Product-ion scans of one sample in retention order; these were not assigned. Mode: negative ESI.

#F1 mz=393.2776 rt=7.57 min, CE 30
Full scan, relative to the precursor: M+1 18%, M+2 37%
129.839 (85), 245.145 (100), 290.725 (85), 376.444 (82)

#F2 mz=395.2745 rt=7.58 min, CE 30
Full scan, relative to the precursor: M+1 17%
84.025 (20), 94.110 (19), 102.948 (24), 128.972 (20), 146.938 (100), 190.928 (29), 242.074 (20), 323.088 (20)

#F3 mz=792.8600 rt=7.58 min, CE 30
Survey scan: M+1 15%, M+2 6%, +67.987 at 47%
100.131 (16), 112.986 (77), 125.069 (17), 136.070 (17), 144.967 (16), 159.153 (20), 167.215 (17), 168.021 (16), 180.973 (46), 200.132 (15), 248.961 (100), 316.947 (38), 512.031 (17), 575.219 (16), 599.883 (19), 622.690 (17)

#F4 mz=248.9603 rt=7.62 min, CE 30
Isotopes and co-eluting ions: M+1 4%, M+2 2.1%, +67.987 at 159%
112.985 (100), 165.140 (3), 200.146 (2)

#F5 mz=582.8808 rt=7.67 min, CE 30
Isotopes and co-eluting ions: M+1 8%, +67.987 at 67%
117.069 (7), 174.956 (100), 242.944 (55), 310.930 (10), 492.101 (6)

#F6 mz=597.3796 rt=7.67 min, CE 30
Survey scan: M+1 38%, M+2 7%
111.045 (26), 233.906 (18), 237.818 (19), 258.009 (16), 286.085 (20), 287.093 (100), 311.092 (33), 329.103 (74), 529.309 (35)

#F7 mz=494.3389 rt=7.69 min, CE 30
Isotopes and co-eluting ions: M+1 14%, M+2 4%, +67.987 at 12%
96.960 (11), 494.339 (100)

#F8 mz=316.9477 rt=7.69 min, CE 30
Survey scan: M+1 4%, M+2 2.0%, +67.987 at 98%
112.985 (100), 173.484 (4)

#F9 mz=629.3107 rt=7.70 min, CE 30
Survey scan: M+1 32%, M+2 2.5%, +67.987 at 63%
173.488 (5), 493.336 (100), 561.324 (5)

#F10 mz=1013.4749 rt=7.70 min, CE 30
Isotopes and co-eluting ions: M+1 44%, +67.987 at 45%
89.915 (15), 152.996 (88), 391.207 (17), 405.787 (20), 409.297 (18), 466.042 (17), 591.212 (78), 945.489 (100)

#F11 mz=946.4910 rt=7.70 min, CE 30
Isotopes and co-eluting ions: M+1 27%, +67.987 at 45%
82.947 (13), 95.873 (16), 114.884 (14), 141.052 (16), 146.867 (13), 152.996 (100), 153.898 (16), 165.171 (17), 279.233 (18), 406.137 (17), 527.861 (14), 591.213 (27), 592.214 (45), 675.864 (15), 946.492 (36)

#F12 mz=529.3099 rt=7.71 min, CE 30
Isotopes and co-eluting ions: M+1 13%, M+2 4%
79.957 (1), 80.965 (1), 81.953 (1), 311.296 (28), 312.299 (11), 313.302 (11), 447.349 (1), 449.354 (1), 529.307 (100)

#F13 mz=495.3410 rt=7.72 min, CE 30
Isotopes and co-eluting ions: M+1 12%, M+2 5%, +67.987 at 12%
96.960 (7), 97.959 (1), 98.956 (6), 98.964 (1), 495.338 (100)

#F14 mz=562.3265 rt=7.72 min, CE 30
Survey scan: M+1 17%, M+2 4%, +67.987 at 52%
96.960 (4), 493.337 (4), 494.339 (100)

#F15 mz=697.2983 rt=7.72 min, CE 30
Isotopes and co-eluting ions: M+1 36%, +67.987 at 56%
493.336 (100), 561.324 (6)

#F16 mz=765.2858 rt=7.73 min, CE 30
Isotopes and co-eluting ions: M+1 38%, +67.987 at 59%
112.985 (3), 493.336 (100), 561.324 (21)

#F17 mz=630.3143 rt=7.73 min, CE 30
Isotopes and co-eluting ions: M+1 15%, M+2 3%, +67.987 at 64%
96.960 (2), 148.814 (2), 148.821 (2), 148.827 (2), 148.835 (6), 148.841 (2), 148.848 (2), 493.335 (9), 494.339 (100), 562.329 (5)

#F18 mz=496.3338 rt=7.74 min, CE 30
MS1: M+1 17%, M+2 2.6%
96.960 (2), 98.956 (9), 201.176 (1), 401.006 (1), 496.337 (100)

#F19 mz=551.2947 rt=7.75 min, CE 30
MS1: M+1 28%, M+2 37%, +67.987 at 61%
96.960 (3), 158.151 (2), 218.947 (2), 264.957 (2), 363.765 (2), 405.268 (2), 493.336 (100), 551.294 (21)

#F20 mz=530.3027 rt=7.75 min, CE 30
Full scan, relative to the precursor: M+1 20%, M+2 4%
81.953 (2), 82.961 (2), 162.811 (1), 193.828 (1), 221.261 (1), 311.296 (9), 312.299 (27), 313.302 (5), 314.305 (6), 328.837 (1), 483.708 (1), 508.031 (2), 530.307 (100)

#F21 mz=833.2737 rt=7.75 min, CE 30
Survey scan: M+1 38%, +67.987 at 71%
91.971 (2), 112.985 (6), 115.025 (2), 154.893 (2), 202.790 (3), 230.957 (3), 258.713 (3), 325.272 (2), 493.336 (100), 493.368 (3), 561.324 (34), 590.290 (3), 694.715 (3), 770.045 (3)

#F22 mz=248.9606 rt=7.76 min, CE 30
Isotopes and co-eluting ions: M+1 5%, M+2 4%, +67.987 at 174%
78.395 (4), 79.093 (5), 112.985 (100), 129.145 (5), 162.482 (5), 173.488 (53), 188.370 (5), 216.301 (5)

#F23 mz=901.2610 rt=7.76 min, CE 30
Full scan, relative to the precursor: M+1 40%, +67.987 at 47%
112.985 (11), 137.865 (5), 217.955 (6), 262.000 (6), 326.314 (5), 406.304 (6), 420.899 (6), 434.188 (5), 493.336 (100), 517.900 (6), 561.324 (64), 655.232 (6), 727.389 (6)

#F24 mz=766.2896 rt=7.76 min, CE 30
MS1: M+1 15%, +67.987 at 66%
101.028 (4), 111.950 (4), 135.010 (4), 143.878 (4), 268.314 (3), 407.275 (5), 493.336 (20), 494.339 (100), 562.327 (25), 722.116 (5)

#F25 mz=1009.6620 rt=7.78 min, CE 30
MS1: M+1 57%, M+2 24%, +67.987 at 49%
108.067 (6), 120.096 (6), 157.917 (6), 174.905 (6), 186.235 (6), 188.008 (6), 340.020 (6), 345.331 (6), 408.116 (7), 419.691 (7), 472.225 (6), 493.335 (100), 530.797 (8), 786.461 (8), 844.131 (7), 1009.661 (41)

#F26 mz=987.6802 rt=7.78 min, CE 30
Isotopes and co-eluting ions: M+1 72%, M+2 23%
78.901 (3), 130.159 (3), 177.023 (3), 203.146 (3), 256.192 (3), 294.241 (4), 361.120 (3), 406.982 (4), 417.382 (4), 493.336 (100), 577.375 (3), 694.305 (3), 828.985 (3)

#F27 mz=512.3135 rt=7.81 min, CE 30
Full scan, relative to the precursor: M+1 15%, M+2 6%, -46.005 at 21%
190.122 (3), 312.299 (10), 498.562 (3), 512.313 (100)

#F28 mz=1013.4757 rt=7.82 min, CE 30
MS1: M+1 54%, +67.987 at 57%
117.066 (26), 126.857 (28), 152.995 (99), 161.809 (27), 173.042 (27), 279.233 (27), 364.806 (28), 436.259 (31), 438.977 (24), 591.211 (89), 615.020 (31), 900.941 (30), 945.489 (100)

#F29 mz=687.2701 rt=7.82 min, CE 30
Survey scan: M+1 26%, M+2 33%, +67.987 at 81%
91.076 (6), 96.984 (4), 120.104 (6), 171.861 (5), 366.785 (6), 493.336 (100), 506.943 (5), 551.294 (49)

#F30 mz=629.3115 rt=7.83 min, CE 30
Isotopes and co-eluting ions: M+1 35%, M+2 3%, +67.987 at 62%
173.491 (2), 493.336 (100), 561.324 (6)

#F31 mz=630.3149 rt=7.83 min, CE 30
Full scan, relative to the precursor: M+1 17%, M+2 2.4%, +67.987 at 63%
493.336 (8), 494.338 (100), 562.329 (6)

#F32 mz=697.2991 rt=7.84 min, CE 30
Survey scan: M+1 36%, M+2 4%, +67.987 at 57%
493.336 (100), 561.322 (6)

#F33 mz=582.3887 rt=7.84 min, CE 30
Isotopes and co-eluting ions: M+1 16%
113.902 (13), 116.147 (15), 123.992 (17), 129.135 (16), 162.805 (13), 170.800 (14), 196.962 (14), 254.929 (18), 284.069 (34), 285.072 (37), 313.108 (88), 314.111 (100), 357.671 (15), 426.290 (18), 470.523 (15), 582.390 (82)

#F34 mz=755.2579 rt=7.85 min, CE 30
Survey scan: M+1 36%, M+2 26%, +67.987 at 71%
101.886 (9), 119.116 (9), 140.919 (8), 198.880 (8), 238.891 (11), 254.052 (10), 256.142 (9), 279.233 (24), 280.236 (21), 295.227 (18), 406.929 (10), 493.336 (100), 551.295 (74), 613.542 (9), 670.519 (10), 704.322 (9)

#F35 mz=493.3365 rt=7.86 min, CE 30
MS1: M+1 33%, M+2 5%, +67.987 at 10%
96.960 (11), 493.336 (100)

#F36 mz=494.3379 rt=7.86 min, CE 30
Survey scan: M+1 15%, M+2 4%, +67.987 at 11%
96.960 (11), 494.338 (100)

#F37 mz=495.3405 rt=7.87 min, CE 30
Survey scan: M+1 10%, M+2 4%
96.960 (6), 98.956 (6), 98.964 (1), 495.337 (100)

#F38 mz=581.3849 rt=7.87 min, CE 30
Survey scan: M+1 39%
76.875 (3), 104.953 (7), 111.997 (4), 119.060 (3), 151.075 (3), 240.929 (7), 284.069 (48), 313.108 (100), 513.720 (4), 519.335 (4), 581.386 (29)

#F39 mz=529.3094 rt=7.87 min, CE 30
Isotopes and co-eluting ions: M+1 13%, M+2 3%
79.957 (2), 80.965 (1), 81.953 (1), 311.275 (1), 311.296 (26), 312.299 (10), 313.302 (13), 447.349 (1), 449.354 (1), 529.307 (100)

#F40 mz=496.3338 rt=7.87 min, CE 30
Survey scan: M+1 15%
96.959 (2), 98.956 (9), 100.055 (2), 236.039 (2), 405.956 (2), 496.337 (100)

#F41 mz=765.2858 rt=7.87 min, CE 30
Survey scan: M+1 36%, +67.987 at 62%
112.985 (2), 493.336 (100), 561.324 (19)

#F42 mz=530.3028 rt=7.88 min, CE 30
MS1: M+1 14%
81.953 (3), 97.914 (2), 135.017 (2), 150.192 (2), 186.818 (2), 226.060 (2), 245.098 (2), 298.676 (2), 310.854 (2), 311.296 (10), 312.299 (32), 313.302 (7), 314.305 (5), 339.183 (2), 530.307 (100)

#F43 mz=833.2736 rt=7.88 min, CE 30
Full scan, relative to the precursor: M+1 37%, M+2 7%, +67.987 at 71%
275.827 (3), 317.029 (3), 329.222 (3), 330.778 (3), 405.216 (3), 410.211 (6), 410.665 (3), 493.295 (5), 493.336 (100), 559.082 (3), 561.322 (28), 610.000 (3), 653.524 (4)

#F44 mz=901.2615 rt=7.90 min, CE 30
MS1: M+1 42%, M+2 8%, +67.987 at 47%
86.912 (5), 112.985 (6), 141.147 (5), 214.057 (5), 285.823 (6), 300.677 (6), 302.112 (5), 360.669 (7), 407.221 (6), 493.335 (100), 542.912 (6), 561.323 (57), 717.363 (6)

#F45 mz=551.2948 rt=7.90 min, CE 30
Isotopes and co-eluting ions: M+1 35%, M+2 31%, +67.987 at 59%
184.916 (4), 261.319 (3), 280.194 (3), 376.194 (3), 387.928 (3), 446.811 (3), 474.370 (3), 493.336 (100), 505.343 (7), 551.297 (16)

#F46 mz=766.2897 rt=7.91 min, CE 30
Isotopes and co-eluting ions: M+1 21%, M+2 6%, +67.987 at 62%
140.142 (6), 148.808 (6), 148.813 (7), 148.819 (10), 148.825 (12), 148.831 (31), 148.838 (12), 148.843 (13), 148.849 (8), 148.872 (6), 206.131 (6), 394.753 (6), 482.568 (6), 493.335 (20), 494.339 (100), 548.645 (6), 562.327 (22), 596.778 (6), 632.153 (6)

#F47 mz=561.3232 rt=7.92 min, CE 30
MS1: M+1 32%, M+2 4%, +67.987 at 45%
96.960 (3), 493.336 (100)

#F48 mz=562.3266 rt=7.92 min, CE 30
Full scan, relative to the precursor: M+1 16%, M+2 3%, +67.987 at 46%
96.960 (5), 493.336 (4), 494.339 (100)

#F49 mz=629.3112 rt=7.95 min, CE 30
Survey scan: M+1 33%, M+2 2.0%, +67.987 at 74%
493.336 (100), 561.323 (6)

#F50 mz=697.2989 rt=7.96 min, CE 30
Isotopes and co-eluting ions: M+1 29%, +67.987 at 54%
493.336 (100), 561.322 (7)

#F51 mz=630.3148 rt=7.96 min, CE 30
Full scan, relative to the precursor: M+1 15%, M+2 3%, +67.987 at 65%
409.485 (3), 493.336 (9), 494.297 (3), 494.338 (100), 562.325 (4)

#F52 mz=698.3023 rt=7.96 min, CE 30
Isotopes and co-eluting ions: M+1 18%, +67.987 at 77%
240.739 (2), 270.340 (2), 317.712 (3), 493.336 (15), 494.339 (100), 502.142 (3), 562.325 (10), 593.218 (2)

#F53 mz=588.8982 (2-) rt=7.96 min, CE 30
91.684 (4), 96.939 (5), 102.056 (4), 107.297 (4), 112.985 (76), 165.508 (4), 173.481 (9), 173.491 (26), 180.973 (36), 248.960 (100), 273.877 (4), 277.123 (5), 316.948 (23), 359.483 (4), 406.801 (4), 406.834 (5), 481.983 (4), 568.714 (5), 777.537 (4)

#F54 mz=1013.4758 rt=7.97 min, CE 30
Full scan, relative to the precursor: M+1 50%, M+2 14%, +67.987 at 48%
97.973 (18), 102.018 (19), 122.007 (17), 139.162 (20), 152.995 (84), 163.143 (23), 279.233 (26), 385.298 (21), 506.553 (21), 561.843 (19), 591.212 (61), 663.119 (22), 931.295 (21), 945.487 (100)

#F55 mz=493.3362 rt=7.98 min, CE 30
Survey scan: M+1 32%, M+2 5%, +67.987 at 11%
96.960 (11), 493.336 (100)

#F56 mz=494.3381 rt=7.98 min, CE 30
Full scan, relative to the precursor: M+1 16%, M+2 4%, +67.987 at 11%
96.960 (11), 494.339 (100)

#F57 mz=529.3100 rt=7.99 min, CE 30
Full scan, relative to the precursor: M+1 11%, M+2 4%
79.957 (1), 81.953 (2), 82.961 (1), 93.892 (1), 166.191 (1), 220.189 (1), 311.275 (1), 311.296 (29), 312.299 (10), 313.302 (13), 344.706 (1), 447.348 (1), 529.307 (100)

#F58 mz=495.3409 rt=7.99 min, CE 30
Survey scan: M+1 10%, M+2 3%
96.960 (7), 98.956 (6), 98.964 (1), 459.328 (1), 495.337 (100)

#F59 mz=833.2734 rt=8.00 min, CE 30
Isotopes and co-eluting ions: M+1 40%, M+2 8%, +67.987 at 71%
112.985 (6), 261.009 (3), 271.888 (3), 291.208 (3), 407.935 (3), 493.336 (100), 552.611 (3), 561.323 (36), 601.059 (4), 603.928 (4), 617.008 (3)

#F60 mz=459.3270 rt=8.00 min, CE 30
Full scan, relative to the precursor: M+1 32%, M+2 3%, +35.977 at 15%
78.987 (2), 81.922 (2), 102.956 (3), 141.036 (3), 186.929 (4), 332.272 (2), 348.370 (2), 459.327 (100)

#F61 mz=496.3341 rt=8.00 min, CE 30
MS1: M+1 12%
96.959 (3), 98.956 (10), 196.106 (2), 210.949 (2), 475.541 (2), 496.336 (100)

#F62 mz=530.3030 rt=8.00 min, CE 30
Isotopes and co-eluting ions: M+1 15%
134.099 (3), 134.929 (3), 148.806 (5), 148.815 (6), 148.823 (9), 148.832 (15), 148.841 (8), 148.849 (7), 148.858 (4), 223.244 (3), 262.946 (4), 311.296 (10), 312.298 (27), 313.302 (5), 314.305 (5), 530.307 (100)

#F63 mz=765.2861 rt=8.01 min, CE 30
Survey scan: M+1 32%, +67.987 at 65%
112.985 (3), 493.336 (100), 561.325 (13)

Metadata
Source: Helicoverpa armigera
Acquired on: Thermo Fusion Tribrid Orbitrap
This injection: material: whole larvae; medium: artificial diet; time: early response (0.5-6 h); treatment: artificial diet with rCanPI-7 protease inhibitor; method: negative mode; sample source: Early
Data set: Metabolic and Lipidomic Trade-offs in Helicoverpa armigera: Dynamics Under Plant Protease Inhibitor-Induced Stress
